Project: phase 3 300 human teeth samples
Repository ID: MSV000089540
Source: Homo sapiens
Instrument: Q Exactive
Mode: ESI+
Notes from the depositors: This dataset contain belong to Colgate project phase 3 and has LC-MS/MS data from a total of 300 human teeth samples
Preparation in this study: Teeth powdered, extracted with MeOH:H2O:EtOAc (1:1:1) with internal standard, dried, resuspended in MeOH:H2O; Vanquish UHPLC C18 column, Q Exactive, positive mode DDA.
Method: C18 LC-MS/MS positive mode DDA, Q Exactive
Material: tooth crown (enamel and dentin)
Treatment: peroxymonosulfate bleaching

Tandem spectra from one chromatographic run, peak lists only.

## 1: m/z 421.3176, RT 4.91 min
376.2604 (107)
377.2633 (999)
378.2660 (301)

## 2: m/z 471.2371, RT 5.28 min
89.0598 (59)
97.0646 (56)
107.9667 (79)
176.9030 (56)
193.0867 (65)
198.0616 (58)
214.8133 (55)
228.1196 (54)
235.0960 (120)
239.1066 (159)
253.1212 (82)
267.1024 (145)
281.1172 (168)
283.1322 (176)
285.1115 (60)
295.1328 (246)
307.1713 (174)
309.1486 (120)
310.1563 (999)
311.1596 (407)
325.1072 (57)
325.1829 (69)
327.1223 (133)
328.1684 (71)
333.1846 (57)
349.1806 (79)
349.2189 (94)
367.2267 (135)
369.1319 (125)
369.1730 (76)
395.1815 (115)
395.2271 (120)
396.2324 (69)
411.1808 (133)
437.2328 (83)
438.2361 (87)

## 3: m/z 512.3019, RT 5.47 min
205.0866 (83)
220.1458 (44)
231.1370 (45)
259.1336 (147)
355.1896 (45)
365.1757 (41)
383.1859 (999)
384.1905 (152)
425.2327 (559)
426.2371 (111)

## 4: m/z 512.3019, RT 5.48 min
193.0872 (44)
205.0863 (68)
220.1457 (53)
231.1381 (43)
259.1329 (116)
341.1393 (62)
383.1857 (999)
384.1886 (425)
385.1913 (53)
425.2328 (456)
426.2361 (219)

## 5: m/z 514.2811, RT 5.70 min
193.0865 (999)
194.0899 (647)
195.0920 (84)
219.1019 (156)
220.1052 (114)
235.0967 (491)
236.1001 (372)
237.1026 (106)
247.0970 (111)
248.0998 (96)
261.1489 (243)
262.1524 (291)
263.1552 (83)
289.1439 (211)
290.1472 (298)
291.1502 (74)
395.1827 (59)
396.1890 (72)

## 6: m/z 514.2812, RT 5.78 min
191.0708 (270)
192.0738 (44)
193.0866 (999)
194.0899 (190)
219.1016 (116)
233.1174 (227)
234.1207 (61)
247.0965 (54)
261.1122 (51)
263.1283 (444)
264.1318 (137)

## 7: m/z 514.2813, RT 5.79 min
175.0764 (45)
191.0708 (324)
192.0743 (201)
193.0868 (999)
194.0900 (757)
195.0920 (105)
219.1018 (78)
220.1054 (101)
233.1175 (179)
234.1208 (205)
247.0979 (44)
248.1011 (42)
261.1110 (63)
262.1153 (58)
263.1280 (354)
264.1317 (400)
265.1342 (71)
400.2186 (53)

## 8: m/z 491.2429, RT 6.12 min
123.0805 (43)
255.0990 (200)
256.1034 (62)
275.1073 (44)
289.1591 (56)
292.1075 (100)
293.1174 (999)
294.1208 (301)
317.1547 (153)
318.1582 (75)
333.1504 (44)
334.1567 (253)
335.1629 (406)
336.1665 (117)
345.1832 (56)
359.1981 (103)
362.1883 (57)
371.2029 (62)
377.2107 (81)
386.2254 (155)
387.2284 (88)
401.2482 (505)
402.2521 (251)

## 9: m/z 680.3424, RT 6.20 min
247.0967 (257)
261.1124 (166)
261.1487 (108)
271.1346 (44)
289.1437 (999)
290.1476 (95)

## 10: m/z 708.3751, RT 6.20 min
245.1528 (164)
247.0975 (377)
261.1132 (153)
261.1486 (89)
289.1439 (999)
290.1490 (192)
314.1523 (67)
332.1581 (45)
502.6068 (40)
636.4155 (40)

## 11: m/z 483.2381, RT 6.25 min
97.0650 (63)
99.0446 (47)
139.0759 (49)
151.0760 (41)
165.0913 (274)
166.0994 (158)
169.0864 (106)
177.0900 (44)
189.0916 (54)
207.1015 (81)
219.1022 (109)
229.1239 (49)
231.1382 (130)
246.1270 (47)
247.1332 (999)
248.1395 (76)
249.1478 (62)
257.1169 (69)
273.1113 (40)
273.1480 (86)
274.1188 (80)
275.1286 (168)
288.1354 (56)
299.1277 (66)
301.1431 (260)
315.1597 (68)
316.1659 (171)
317.1411 (221)
317.1713 (52)
319.1548 (225)
341.1750 (151)
423.1816 (62)

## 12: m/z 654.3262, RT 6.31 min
177.0909 (54)
193.0866 (375)
219.1382 (83)
235.0967 (78)
243.1389 (81)
247.0967 (249)
247.1334 (49)
261.1490 (177)
271.1337 (76)
289.1436 (999)
290.1474 (99)

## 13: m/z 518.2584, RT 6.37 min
287.1096 (119)
316.1127 (65)
331.1369 (90)
343.1369 (51)
357.1523 (84)
358.1602 (999)
359.1642 (119)

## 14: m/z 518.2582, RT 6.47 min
135.0811 (51)
179.0706 (59)
287.1101 (189)
315.1053 (87)
316.1126 (141)
330.1639 (43)
331.1379 (156)
333.1142 (54)
334.1236 (59)
343.1371 (204)
357.1541 (41)
358.1598 (999)
359.1649 (149)
385.1828 (54)

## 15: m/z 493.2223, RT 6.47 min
381.1336 (47)
394.1415 (67)
395.1449 (84)
407.1478 (54)
422.1722 (248)
423.1806 (999)
424.1849 (141)

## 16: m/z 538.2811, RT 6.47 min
422.1729 (278)
423.1804 (999)
424.1842 (466)

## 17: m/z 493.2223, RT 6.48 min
381.1318 (61)
394.1399 (81)
395.1454 (134)
422.1730 (263)
423.1803 (999)
424.1846 (531)
425.1851 (42)

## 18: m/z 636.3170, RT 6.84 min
97.0650 (75)
163.0754 (73)
189.0907 (90)
191.0705 (136)
209.0816 (212)
213.1276 (79)
217.0865 (148)
217.1226 (191)
231.1383 (240)
241.1224 (331)
243.1382 (131)
245.0811 (71)
245.1174 (414)
246.1245 (137)
247.0969 (141)
247.1332 (117)
259.1332 (989)
259.1684 (130)
260.1366 (101)
261.1488 (74)
269.1187 (45)
271.1679 (43)
273.1132 (100)
273.1461 (87)
287.1286 (999)
287.1638 (183)
288.1333 (145)
288.1719 (375)
289.1069 (58)
289.1435 (158)
289.1787 (116)
290.1144 (75)
291.1219 (51)
315.1580 (43)
332.1628 (62)
333.1680 (62)

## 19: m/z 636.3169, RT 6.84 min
97.0651 (96)
163.0756 (80)
189.0914 (121)
191.0704 (150)
209.0810 (269)
213.1281 (51)
217.0873 (198)
217.1226 (229)
231.1380 (220)
232.1414 (72)
241.1223 (338)
242.1264 (92)
243.1380 (132)
245.0805 (69)
245.1172 (447)
246.1231 (207)
247.0972 (112)
247.1326 (123)
259.1332 (999)
259.1686 (93)
260.1371 (288)
261.1480 (104)
273.1126 (105)
273.1484 (58)
287.1285 (972)
287.1632 (169)
288.1322 (312)
288.1717 (382)
289.1077 (60)
289.1429 (211)
289.1775 (169)
290.1146 (102)
290.1473 (59)
291.1196 (73)
332.1628 (77)
333.1672 (73)

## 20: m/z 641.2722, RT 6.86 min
214.0609 (81)
282.0867 (999)
283.0929 (224)
309.1461 (83)
311.0916 (49)
311.1263 (152)
614.6827 (43)

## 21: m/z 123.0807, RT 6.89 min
55.6724 (14)
123.0807 (999)

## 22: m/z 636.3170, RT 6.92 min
97.0649 (83)
163.0755 (79)
189.0912 (93)
191.0710 (182)
203.1065 (65)
209.0811 (257)
213.1277 (57)
217.0864 (189)
217.1219 (173)
218.1298 (43)
231.1379 (202)
241.1224 (366)
243.1379 (108)
245.0800 (68)
245.1177 (225)
245.1532 (45)
246.1235 (84)
247.0969 (100)
247.1332 (132)
259.1333 (999)
259.1680 (87)
260.1392 (180)
260.1774 (59)
261.1482 (70)
269.1168 (44)
271.1693 (107)
273.1146 (139)
273.1451 (131)
287.1286 (919)
287.1628 (123)
288.1348 (146)
288.1719 (912)
289.1438 (162)
289.1762 (88)
291.1242 (47)
331.1537 (50)

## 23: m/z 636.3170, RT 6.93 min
97.0651 (73)
163.0754 (64)
189.0918 (126)
191.0706 (161)
203.1066 (51)
209.0813 (246)
213.1277 (77)
217.0869 (149)
217.1225 (181)
218.1277 (63)
231.1380 (183)
241.1227 (338)
242.1263 (76)
243.1390 (142)
245.0806 (83)
245.1177 (239)
245.1541 (54)
246.1237 (133)
247.0970 (107)
247.1329 (142)
259.1333 (952)
259.1690 (131)
260.1374 (338)
261.1478 (97)
271.1695 (131)
273.1140 (136)
273.1446 (119)
287.1288 (846)
287.1637 (133)
288.1331 (320)
288.1721 (999)
289.1432 (178)
289.1760 (326)
290.1140 (57)
290.1475 (69)
291.1223 (57)

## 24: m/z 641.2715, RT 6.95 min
78.9691 (49)
128.1131 (57)
203.0331 (53)
309.1458 (141)
310.1176 (999)
311.1242 (452)
366.2413 (69)
433.1641 (185)

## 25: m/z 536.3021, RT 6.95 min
463.2107 (109)
491.2435 (999)
492.2475 (179)

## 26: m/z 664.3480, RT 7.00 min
85.0213 (56)
138.0663 (61)
161.9903 (65)
193.0867 (229)
208.1094 (101)
245.1540 (704)
247.0966 (999)
248.0998 (104)
259.1333 (88)
261.1506 (73)
289.1440 (187)
290.1515 (413)
314.1513 (545)
315.1582 (121)
327.1601 (426)
332.1617 (409)
345.0379 (60)
369.2077 (300)
384.3503 (63)
397.1995 (288)

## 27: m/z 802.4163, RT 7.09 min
247.0967 (268)
261.1126 (131)
261.1486 (170)
289.1436 (999)
290.1475 (90)

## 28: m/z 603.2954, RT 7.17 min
97.0649 (88)
163.0755 (134)
189.0915 (155)
191.0710 (218)
201.0910 (102)
203.1072 (128)
209.0809 (279)
213.1273 (110)
217.0865 (246)
217.1214 (117)
219.1021 (115)
231.1383 (311)
241.1225 (384)
242.1258 (88)
243.1384 (234)
245.0807 (128)
245.1180 (139)
247.0966 (999)
248.0998 (256)
259.1330 (933)
260.1365 (264)
261.1488 (723)
262.1524 (168)
271.1335 (126)
273.1125 (303)
274.1165 (101)
275.1277 (390)
276.1314 (111)
287.1277 (616)
287.1638 (181)
288.1345 (363)
289.1432 (530)
290.1468 (221)
315.1592 (227)
316.1664 (592)
317.1711 (278)

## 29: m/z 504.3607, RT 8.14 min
99.0442 (59)
123.0807 (47)
152.0719 (41)
235.0536 (50)
291.1158 (216)
347.1777 (999)
348.1803 (132)
379.1752 (47)
403.2419 (85)

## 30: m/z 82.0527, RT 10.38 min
54.0344 (999)
55.0378 (74)
